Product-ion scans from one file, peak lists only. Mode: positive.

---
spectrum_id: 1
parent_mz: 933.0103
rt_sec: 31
productMz: [415.2530,441.2697,459.2827,485.2965,503.3068,526.0925,591.3674,637.8988,679.4343,898.5618]
h: [924,836,647,999,553,516,535,619,580,652]

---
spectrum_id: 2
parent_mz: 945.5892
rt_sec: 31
productMz: [415.2552,426.9936,441.2701,459.2852,485.2971,722.4489,723.4451,810.5131,811.4832,898.5646]
h: [435,425,500,999,650,452,415,515,503,480]

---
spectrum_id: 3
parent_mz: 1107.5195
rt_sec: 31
productMz: [441.2770,591.3558,635.4085,652.4125,661.3940,847.5864,1025.6278,1030.6434,1092.7147,1105.5055]
h: [997,657,924,729,824,725,797,943,887,999]

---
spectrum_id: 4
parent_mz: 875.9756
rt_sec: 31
productMz: [415.2565,547.3338,679.4232,872.5228]
h: [999,906,937,931]

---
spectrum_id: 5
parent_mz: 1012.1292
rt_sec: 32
productMz: [405.0109,423.3972,441.2717,452.6848,484.9749,485.2982,507.7217,663.4327,796.0689,854.5471]
h: [999,181,226,164,211,303,233,203,200,195]

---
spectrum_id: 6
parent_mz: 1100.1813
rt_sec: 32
productMz: [432.4222,441.2718,450.2517,485.2998,634.4003,856.5217]
h: [593,744,581,999,679,629]

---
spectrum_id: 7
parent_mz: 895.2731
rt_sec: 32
productMz: [406.6906,414.2680,415.2573,441.2708,459.2826,502.3275,573.3469,590.3724,679.4256]
h: [607,596,719,999,784,631,732,752,587]

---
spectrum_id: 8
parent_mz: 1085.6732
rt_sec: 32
productMz: [415.2525,678.4376,722.4632,767.4548,942.5848]
h: [529,808,928,809,999]

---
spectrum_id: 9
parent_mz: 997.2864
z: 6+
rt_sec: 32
productMz: [542.7820,634.4120,942.6071,1105.7941,1287.2665,2507.9053,5014.1689]
h: [687,765,852,717,733,999,920]

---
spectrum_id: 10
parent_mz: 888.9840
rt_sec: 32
productMz: [476.3169,503.3156,520.4733,529.3240,671.1698,709.1534,829.5287]
h: [765,999,765,690,704,738,765]

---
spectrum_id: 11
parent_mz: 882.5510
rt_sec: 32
productMz: [414.7612,415.2614,641.5561]
h: [879,750,999]

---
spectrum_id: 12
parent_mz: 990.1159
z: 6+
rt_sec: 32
productMz: [414.2724,433.4005,520.3463,573.3505,1858.8309,2306.6907,2516.6743,3507.2515,4163.0718,4328.0923]
h: [688,718,649,708,919,999,916,916,974,942]

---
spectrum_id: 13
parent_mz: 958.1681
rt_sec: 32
productMz: [488.1106,515.5266,595.0936,865.9341]
h: [757,999,821,995]

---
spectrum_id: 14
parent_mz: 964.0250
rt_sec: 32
productMz: [444.8033,591.3495,608.3909,657.0359]
h: [767,806,999,857]

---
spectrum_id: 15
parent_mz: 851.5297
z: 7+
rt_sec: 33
productMz: [426.2178,426.9986,599.7197,686.6232,775.2772,785.5865,2834.0918,5435.2720]
h: [618,555,610,751,767,611,966,999]

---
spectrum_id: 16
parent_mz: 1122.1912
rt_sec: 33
productMz: [795.9156,911.6876]
h: [999,955]

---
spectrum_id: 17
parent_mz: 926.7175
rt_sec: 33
productMz: [406.6979]
h: [999]

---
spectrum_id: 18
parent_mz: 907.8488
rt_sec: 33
productMz: [442.7321,517.6876,542.6150,841.8187]
h: [783,811,816,999]

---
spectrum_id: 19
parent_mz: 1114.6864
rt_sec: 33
productMz: [1108.9858]
h: [999]

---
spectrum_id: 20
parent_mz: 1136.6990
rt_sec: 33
productMz: [421.5497,437.6657,477.9629,517.1987,594.0245,849.0024,1039.6292,1043.1584,1072.0059,1136.6912]
h: [730,691,773,743,733,832,773,878,829,999]

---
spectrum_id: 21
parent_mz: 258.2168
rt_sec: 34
productMz: [86.0963,104.1068,124.9996,184.0730]
h: [26,999,37,40]

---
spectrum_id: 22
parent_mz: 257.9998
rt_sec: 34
productMz: [86.0963,104.1068,124.9996,184.0731]
h: [27,999,35,42]

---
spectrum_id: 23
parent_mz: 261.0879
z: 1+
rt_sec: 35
productMz: [80.9482,82.9449,104.1074,105.1106,135.0034,150.0139,198.9751,199.9783,220.0199,261.0891]
h: [52,96,51,19,54,70,15,18,37,999]

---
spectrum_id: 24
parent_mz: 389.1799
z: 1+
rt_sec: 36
productMz: [104.1074,176.0412,177.0256,188.9359,210.8397,214.0062,242.0018,258.1131,271.9643,273.9611]
h: [76,71,85,81,63,888,332,85,999,463]

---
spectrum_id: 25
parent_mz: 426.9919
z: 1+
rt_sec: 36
productMz: [96.9219,104.1069,106.9507,191.0408,221.0184,222.8675,232.8966,280.0921,329.0151,367.0528]
h: [999,68,57,200,52,76,480,460,47,44]

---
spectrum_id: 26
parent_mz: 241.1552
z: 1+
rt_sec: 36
productMz: [62.9820,112.8961,114.8934,199.9907,241.1547]
h: [5,6,9,8,999]

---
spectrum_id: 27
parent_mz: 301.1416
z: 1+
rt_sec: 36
productMz: [96.9219,164.9306,165.0332,165.9881,176.0423,176.0662,186.9122,198.9744,254.8998,301.1411]
h: [672,321,175,284,74,136,639,69,357,999]

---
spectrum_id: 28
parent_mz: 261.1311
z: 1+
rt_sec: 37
productMz: [124.9227,134.0191,135.0030,135.9780,186.9121,192.9993,198.9753,202.8862,220.8970,261.1313]
h: [124,6,80,5,23,23,6,86,25,999]

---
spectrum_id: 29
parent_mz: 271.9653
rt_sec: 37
productMz: [135.0030,135.9774,136.0060,214.0064,271.9651]
h: [42,366,50,999,201]

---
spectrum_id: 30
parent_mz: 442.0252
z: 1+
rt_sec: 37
productMz: [112.8956,374.0371]
h: [27,999]

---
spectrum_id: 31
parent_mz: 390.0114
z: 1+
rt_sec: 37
productMz: [116.9284,124.8674,127.8878,184.9228,195.0641,254.8993,264.0819,344.0546,370.8457,390.0110]
h: [11,12,12,11,13,72,18,11,12,999]

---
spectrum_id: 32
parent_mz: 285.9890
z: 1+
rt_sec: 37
productMz: [120.0034,149.9937,150.0139,160.0348,168.9640,218.1131,226.9222,228.0378]
h: [67,368,999,45,133,40,43,197]

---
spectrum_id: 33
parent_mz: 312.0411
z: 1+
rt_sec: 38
productMz: [164.9301,168.9636,176.0085,176.0291,176.0412,176.0658,184.9379,228.0376,244.0114,244.8698]
h: [261,154,179,235,346,869,826,300,999,115]

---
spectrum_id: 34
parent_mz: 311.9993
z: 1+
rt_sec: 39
productMz: [164.9301,168.9639,176.0090,176.0282,176.0410,176.0659,184.9379,228.0373,244.0112,252.9258]
h: [135,167,66,37,62,125,851,274,999,55]

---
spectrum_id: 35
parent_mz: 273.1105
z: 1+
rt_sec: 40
productMz: [72.9343,103.9636,117.0026,148.8381,204.8840,222.8160,273.1072]
h: [45,45,43,53,58,43,999]

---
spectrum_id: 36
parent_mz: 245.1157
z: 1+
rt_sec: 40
productMz: [108.9489,142.0331,156.0094,170.0276,177.0614,184.9388,185.9420,186.9123,227.0860,245.1161]
h: [15,49,26,22,21,62,28,130,22,999]

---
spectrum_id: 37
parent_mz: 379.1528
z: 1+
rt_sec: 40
productMz: [106.9509,141.0983,253.2836,379.1544]
h: [251,139,126,999]

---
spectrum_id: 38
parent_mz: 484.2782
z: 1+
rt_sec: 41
productMz: [280.0923,351.2387,464.9253,484.2770]
h: [93,97,22,999]

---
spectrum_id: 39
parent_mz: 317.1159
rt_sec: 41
productMz: [74.9121,96.8966,112.8951,123.9403,180.9044,196.8775,202.8856,227.2462,228.0369]
h: [91,96,104,100,960,999,185,123,120]

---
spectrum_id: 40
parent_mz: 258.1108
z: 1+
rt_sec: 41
productMz: [86.0965,104.1071,124.9998,184.0733,258.1103]
h: [21,999,36,40,401]

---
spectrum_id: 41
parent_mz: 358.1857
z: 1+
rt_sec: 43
productMz: [175.1191,184.0735]
h: [83,999]

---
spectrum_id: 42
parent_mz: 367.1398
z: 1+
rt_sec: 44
productMz: [104.1072,184.0735,367.1402]
h: [585,999,119]

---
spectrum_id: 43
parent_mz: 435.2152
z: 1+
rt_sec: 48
productMz: [75.7358,92.3845,106.4805,107.2049,119.5530,183.0985,220.4123,349.6458,375.5285,435.2144]
h: [30,31,30,34,33,31,39,38,36,999]

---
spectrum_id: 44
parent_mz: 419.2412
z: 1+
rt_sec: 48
productMz: [64.9550,90.8949,257.2926,419.2407]
h: [8,9,11,999]

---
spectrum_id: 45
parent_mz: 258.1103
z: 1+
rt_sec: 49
productMz: [86.0968,104.1071,125.0005,184.0740,258.1115]
h: [24,999,39,38,417]

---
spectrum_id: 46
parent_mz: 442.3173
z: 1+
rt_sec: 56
productMz: [54.8907,72.1007,213.1983,359.3309,429.3495]
h: [737,777,999,890,933]

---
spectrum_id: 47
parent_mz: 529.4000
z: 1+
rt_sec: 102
productMz: [184.0734]
h: [999]

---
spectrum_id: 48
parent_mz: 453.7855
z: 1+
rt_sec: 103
productMz: [50.2206,60.3884,64.0712,64.7238,70.1469,82.3061,128.3708,203.0542,212.9454,256.4521]
h: [838,937,814,967,844,939,874,971,935,999]

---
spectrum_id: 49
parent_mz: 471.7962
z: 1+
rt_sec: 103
productMz: [53.5374,54.7256,58.6160,76.2341,76.8683,80.2733,136.3149,276.0351,445.4552]
h: [680,810,716,835,841,746,899,868,999]

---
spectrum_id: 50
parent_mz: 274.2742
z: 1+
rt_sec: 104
productMz: [54.9320,66.1630,104.6366,104.8510,274.2740]
h: [8,11,10,10,999]

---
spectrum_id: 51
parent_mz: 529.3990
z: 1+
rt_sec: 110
productMz: [86.0964,104.1071,184.0735,511.3900,529.3996]
h: [30,394,999,66,182]

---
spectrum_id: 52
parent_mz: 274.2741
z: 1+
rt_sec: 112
productMz: [87.0596,91.3666,126.7427,146.5371,191.8609,195.6624,274.2740]
h: [10,22,10,11,12,11,999]

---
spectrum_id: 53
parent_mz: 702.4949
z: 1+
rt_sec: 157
productMz: [55.7508,81.3540,91.3669,152.4607,160.7836,176.8244,231.4158,296.5664,417.7611,527.5451]
h: [253,248,999,254,254,283,310,240,293,290]

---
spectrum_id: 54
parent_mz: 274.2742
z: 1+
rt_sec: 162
productMz: [91.3676,195.1287,264.2884,274.2740]
h: [21,10,9,999]

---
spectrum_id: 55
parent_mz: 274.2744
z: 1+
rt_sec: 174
productMz: [184.2988,196.9245,238.3021,274.2740]
h: [10,9,9,999]

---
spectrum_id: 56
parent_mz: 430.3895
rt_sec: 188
productMz: [106.0277,168.9505,234.9087,252.9182,270.9294,311.2944,332.8853,350.8926,400.1804,430.3884]
h: [27,27,130,457,129,999,70,51,27,556]

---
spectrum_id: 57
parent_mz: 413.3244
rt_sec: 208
productMz: [413.2726,413.3238]
h: [35,999]

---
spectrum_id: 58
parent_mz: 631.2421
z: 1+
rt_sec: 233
productMz: [53.6241,58.8841,93.6131,106.2541,118.5108,145.8604,164.9207,262.8982]
h: [35,36,33,35,41,41,999,532]

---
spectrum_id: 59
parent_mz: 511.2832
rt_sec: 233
productMz: [142.9387,242.1968,331.0931]
h: [999,22,21]

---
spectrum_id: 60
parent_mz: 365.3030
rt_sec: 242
productMz: [167.0096,175.9017,185.0423,203.0528,253.9630,365.3027]
h: [21,21,25,42,21,999]

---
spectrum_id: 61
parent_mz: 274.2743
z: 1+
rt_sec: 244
productMz: [142.1141,274.2741]
h: [10,999]

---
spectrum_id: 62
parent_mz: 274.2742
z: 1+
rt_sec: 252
productMz: [53.0127,91.3739,104.3827,260.2893,274.2742]
h: [7,21,10,10,999]

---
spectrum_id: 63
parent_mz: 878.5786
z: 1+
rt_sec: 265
productMz: [112.1435,142.0742,287.8480,300.9860,415.1757,471.2375,527.3010,563.2303,581.2455,675.3520]
h: [130,156,130,154,999,668,695,280,169,169]

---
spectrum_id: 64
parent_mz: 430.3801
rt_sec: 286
productMz: [164.0833,165.0911,205.1221,234.9086,252.9185,270.9295,311.2944,332.8828,350.8937,430.3812]
h: [216,350,47,63,349,131,66,64,54,999]

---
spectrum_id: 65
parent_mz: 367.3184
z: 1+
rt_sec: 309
productMz: [50.8535,51.8733,53.1715,72.6519,74.8607,117.7045,124.7486,305.4089,367.3179]
h: [22,21,21,22,24,30,24,31,999]

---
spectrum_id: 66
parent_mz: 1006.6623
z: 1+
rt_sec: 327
productMz: [321.1338,377.1938,415.1738,487.1951,527.3003,543.2598,599.3192,635.2477,653.2571,691.3058]
h: [501,613,579,712,548,502,409,999,979,583]

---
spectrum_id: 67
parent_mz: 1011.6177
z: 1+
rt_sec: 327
productMz: [101.0750,195.0479,535.6378,539.8098,687.5054,1011.6181]
h: [27,30,40,35,38,999]

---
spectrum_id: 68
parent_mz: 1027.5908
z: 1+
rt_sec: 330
productMz: [101.0915,184.9189,342.0128,777.7521,1027.5898]
h: [56,70,68,70,999]

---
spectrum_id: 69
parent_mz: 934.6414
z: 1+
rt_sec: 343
productMz: [415.1754,471.2398,527.3011,563.2245,581.2351,619.2895,637.2975,639.4183,675.3510,731.4125]
h: [637,553,999,278,240,257,112,92,292,248]

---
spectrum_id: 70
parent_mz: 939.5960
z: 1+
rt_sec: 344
productMz: [255.8943,699.1436,827.6721,939.5955]
h: [38,35,35,999]

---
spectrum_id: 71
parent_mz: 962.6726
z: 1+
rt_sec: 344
productMz: [70.9469,169.2057,202.9153,517.3784,528.3979,796.0854]
h: [834,815,751,895,825,999]

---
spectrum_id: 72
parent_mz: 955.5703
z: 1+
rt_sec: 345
productMz: [69.6393,98.3360,459.2566,955.5692]
h: [105,108,96,999]

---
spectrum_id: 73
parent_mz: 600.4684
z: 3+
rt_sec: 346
productMz: [133.0860,177.1125,246.0807,363.6401,386.8393,404.8471,415.2035,415.2544,600.4674,804.5486]
h: [97,64,68,56,258,999,56,430,85,64]

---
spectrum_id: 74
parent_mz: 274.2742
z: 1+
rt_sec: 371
productMz: [57.0706,274.2741]
h: [9,999]

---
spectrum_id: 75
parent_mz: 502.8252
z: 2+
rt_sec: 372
productMz: [88.1123,143.4439,164.9300,266.8796,284.8887,306.8707,368.8276,386.8366,404.8470,637.5648]
h: [122,37,299,176,541,82,251,999,654,36]

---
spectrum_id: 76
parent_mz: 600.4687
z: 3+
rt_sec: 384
productMz: [133.0856,177.1124,386.8376,404.8473,415.0648,415.2523,484.8095,502.8232,549.1543,1741.3112]
h: [261,109,479,999,71,468,90,69,74,81]

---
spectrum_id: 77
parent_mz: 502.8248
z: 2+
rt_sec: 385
productMz: [88.1121,91.3672,164.9301,173.3163,266.8780,284.8887,306.8713,368.8264,386.8370,404.8479]
h: [215,59,262,42,157,484,139,233,999,729]

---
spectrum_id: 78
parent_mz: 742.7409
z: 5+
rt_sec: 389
productMz: [266.1721,528.7805,546.7881,644.7675,760.4285,1133.5781,1208.4463,1503.6674,2478.9231,3123.0046]
h: [85,483,999,160,114,104,111,108,120,154]

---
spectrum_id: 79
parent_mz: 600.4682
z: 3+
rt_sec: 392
productMz: [133.0859,177.1122,284.0007,288.8596,386.8384,404.8477,415.2552,540.7774,562.2978,600.4739]
h: [177,78,44,45,91,999,397,53,60,72]

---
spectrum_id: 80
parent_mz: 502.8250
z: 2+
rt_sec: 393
productMz: [88.1122,91.3748,164.9304,266.8795,284.8889,306.8717,368.8263,386.8373,404.8476,988.0896]
h: [233,140,256,230,675,138,258,999,783,40]

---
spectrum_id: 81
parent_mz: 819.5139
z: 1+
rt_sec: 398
productMz: [87.8780,88.9804,232.9590,339.2890,459.2476,473.4962,481.2340,483.2428,730.8289]
h: [152,160,169,280,321,169,999,297,188]

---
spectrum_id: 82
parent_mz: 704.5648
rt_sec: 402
productMz: [86.0965,184.0735]
h: [22,999]

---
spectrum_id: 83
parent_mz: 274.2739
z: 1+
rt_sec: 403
productMz: [106.0864,256.2629,274.2741]
h: [10,14,999]

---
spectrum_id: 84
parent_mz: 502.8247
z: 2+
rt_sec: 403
productMz: [88.1123,164.9304,266.8777,284.8885,285.6043,288.8588,306.8721,368.8262,386.8367,404.8482]
h: [239,256,197,640,40,38,98,202,999,814]

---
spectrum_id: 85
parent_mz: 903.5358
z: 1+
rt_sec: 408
productMz: [129.9663,301.1740,377.8788,537.3561,577.5187,743.5593]
h: [45,54,51,50,999,54]

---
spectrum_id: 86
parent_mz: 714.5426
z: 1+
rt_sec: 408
productMz: [50.1926,60.1598,85.3632,184.0735]
h: [23,24,28,999]

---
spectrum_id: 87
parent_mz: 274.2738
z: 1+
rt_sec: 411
productMz: [58.0637,61.9692,136.9561,274.2741]
h: [8,7,8,999]

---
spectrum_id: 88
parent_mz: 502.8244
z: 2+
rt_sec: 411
productMz: [88.1122,164.9296,167.0660,219.0048,266.8753,284.8884,306.8705,368.8280,386.8363,404.8474]
h: [536,319,49,54,130,586,181,346,999,802]

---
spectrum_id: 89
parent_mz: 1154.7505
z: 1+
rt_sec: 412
productMz: [154.1451,221.1168,259.1716,313.0278,563.2313,579.2238,635.2830,691.3423,745.2784,844.8871]
h: [296,602,330,301,493,409,628,999,476,395]

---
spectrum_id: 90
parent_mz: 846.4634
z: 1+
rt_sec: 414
productMz: [146.9816,166.9400,341.3421,543.4357,657.6195,667.4258,679.8953,726.4988]
h: [253,167,174,759,222,617,241,999]

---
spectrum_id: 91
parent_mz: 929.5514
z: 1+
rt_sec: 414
productMz: [177.8306,198.8033,287.0987,333.3670,339.2914,341.2646,596.0058,603.5339,739.8114,906.8740]
h: [64,59,67,68,79,72,65,999,73,66]

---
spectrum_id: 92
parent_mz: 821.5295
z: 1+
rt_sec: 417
productMz: [120.9663,279.8734,339.2888,363.2895,385.2690,457.2319,459.2506,483.2466,485.2668,605.6384]
h: [453,114,452,175,160,149,999,934,210,136]

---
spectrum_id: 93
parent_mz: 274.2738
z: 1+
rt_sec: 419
productMz: [52.9297,70.0206,126.1234,232.7868,256.2621,274.2740]
h: [6,7,8,9,9,999]

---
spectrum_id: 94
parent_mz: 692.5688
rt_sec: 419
productMz: [184.0733,185.0770,186.0778]
h: [999,222,205]

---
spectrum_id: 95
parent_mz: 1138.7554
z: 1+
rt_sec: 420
productMz: [219.1740,563.2280,619.2922,675.3537,711.2697,729.2899,731.4133,787.4792,843.5320,1070.9230]
h: [75,999,468,714,71,460,638,290,146,50]

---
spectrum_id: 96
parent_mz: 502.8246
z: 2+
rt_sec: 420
productMz: [88.1122,120.2127,164.9304,266.8788,284.8887,306.8718,368.8270,386.8372,404.8480,651.7839]
h: [521,55,228,235,614,93,242,999,738,53]

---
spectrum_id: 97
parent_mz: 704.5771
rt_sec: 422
productMz: [86.0965,184.0735,185.0772]
h: [23,999,24]

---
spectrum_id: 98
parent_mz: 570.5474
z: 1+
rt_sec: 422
productMz: [62.9714,81.0702,89.0598,95.0858,133.0863,170.7888,264.3251,272.2964,387.7801,570.5483]
h: [65,88,109,99,91,88,71,103,74,999]

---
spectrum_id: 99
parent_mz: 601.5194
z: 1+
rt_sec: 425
productMz: [54.0082,57.0700,67.0544,89.0598,95.0858,133.0861,219.0255,386.8408,404.8472,601.5204]
h: [92,89,215,142,200,166,123,155,145,999]

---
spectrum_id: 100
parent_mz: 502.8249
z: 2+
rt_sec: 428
productMz: [88.1123,91.3669,164.9304,266.8789,284.8891,306.8696,368.8277,382.8660,386.8376,404.8481]
h: [300,125,190,159,442,80,164,46,999,720]

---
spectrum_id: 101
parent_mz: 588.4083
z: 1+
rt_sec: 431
productMz: [69.9308,93.0690,120.9425,147.1170,262.7954,369.3530,542.2011]
h: [52,56,59,84,62,999,69]

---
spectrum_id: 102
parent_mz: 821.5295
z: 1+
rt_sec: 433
productMz: [92.9909,120.9653,139.0359,184.0737,339.2896,459.2473,483.2474,730.5274]
h: [144,144,144,187,704,630,999,166]

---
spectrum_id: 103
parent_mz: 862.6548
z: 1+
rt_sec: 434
productMz: [85.0752,88.1123,99.1385,300.2387,425.2071,429.9904,502.5653,554.3116,627.8709,836.9380]
h: [37,999,35,37,38,38,53,39,44,46]

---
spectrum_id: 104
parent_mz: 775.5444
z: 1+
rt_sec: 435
productMz: [86.9904,184.0733,202.1572,339.2897]
h: [23,378,26,999]

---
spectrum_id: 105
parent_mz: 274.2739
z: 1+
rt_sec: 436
productMz: [160.0411,270.5474,274.2742]
h: [10,11,999]

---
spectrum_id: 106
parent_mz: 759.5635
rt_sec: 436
productMz: [73.9894,74.9830,184.0735,185.0767,186.0778,313.3511,575.5042,592.7757]
h: [29,28,999,340,229,40,49,36]

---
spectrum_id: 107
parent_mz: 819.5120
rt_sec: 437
productMz: [95.0651,407.6988,463.2198,481.2274,497.5586,541.6962,819.5115]
h: [37,46,70,69,51,45,999]

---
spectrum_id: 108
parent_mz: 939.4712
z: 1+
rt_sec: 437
productMz: [70.9290,98.1153,98.1230,108.8741,140.9410,177.0693,266.0579,327.2826,385.0933,819.5127]
h: [46,51,53,52,55,57,55,64,64,999]

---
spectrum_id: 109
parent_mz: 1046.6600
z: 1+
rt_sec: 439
productMz: [72.9794,181.9700,542.9744,856.8807,1046.6614]
h: [28,25,28,27,999]

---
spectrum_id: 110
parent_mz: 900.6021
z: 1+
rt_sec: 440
productMz: [88.1125,90.1004,161.0217,220.0663,679.7775,681.5832,760.8754,900.6075]
h: [107,80,91,90,109,94,112,999]

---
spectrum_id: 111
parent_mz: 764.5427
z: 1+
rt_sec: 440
productMz: [59.0494,184.0732,195.0031,570.5498,592.5241,614.6015,733.4979,764.5368]
h: [25,159,999,174,32,21,20,84]

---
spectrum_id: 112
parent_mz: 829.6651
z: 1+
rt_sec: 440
productMz: [88.1122,97.8877,167.8076,171.8685,184.0738,185.7913,250.2913,273.1562]
h: [999,50,50,48,97,54,55,56]

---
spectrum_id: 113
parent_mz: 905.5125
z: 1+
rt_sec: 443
productMz: [69.8988,94.0700,95.9225,286.9904,343.9569,905.5174]
h: [39,38,34,999,44,500]

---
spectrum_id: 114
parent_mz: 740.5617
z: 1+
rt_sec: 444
productMz: [59.0495,120.8973,184.0734,740.5640]
h: [23,21,909,999]

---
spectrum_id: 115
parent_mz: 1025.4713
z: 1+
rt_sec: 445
productMz: [76.0925,173.1768,286.9909,511.4827,540.2433,542.4029,905.5128]
h: [52,56,633,69,86,58,999]

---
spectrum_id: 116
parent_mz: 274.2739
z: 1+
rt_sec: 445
productMz: [69.8837,103.9088,274.2741]
h: [6,7,999]

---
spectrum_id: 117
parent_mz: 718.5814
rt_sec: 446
productMz: [86.0965,184.0735,282.2791,300.2901,538.5196,556.5316]
h: [21,999,23,23,105,35]

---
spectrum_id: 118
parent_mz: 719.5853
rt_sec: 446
productMz: [60.0447,184.0735,185.0771,282.2794,538.5198,539.5233,557.5340]
h: [23,999,163,21,23,111,40]

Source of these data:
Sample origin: Homo sapiens
Instrument: Thermo Q Exactive Orbitrap
Preparation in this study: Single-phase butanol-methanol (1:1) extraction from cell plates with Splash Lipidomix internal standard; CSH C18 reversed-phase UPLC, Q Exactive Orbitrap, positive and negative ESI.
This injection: extract: butanol-methanol (1:1); material: LNCaP AI cells; strain: LNCaP AI; method: positive polarity, reversed-phase C18; chromatography: Reversed phase; Acquity CSH C18 (100 x 2.1mm, 1.7um)
Title: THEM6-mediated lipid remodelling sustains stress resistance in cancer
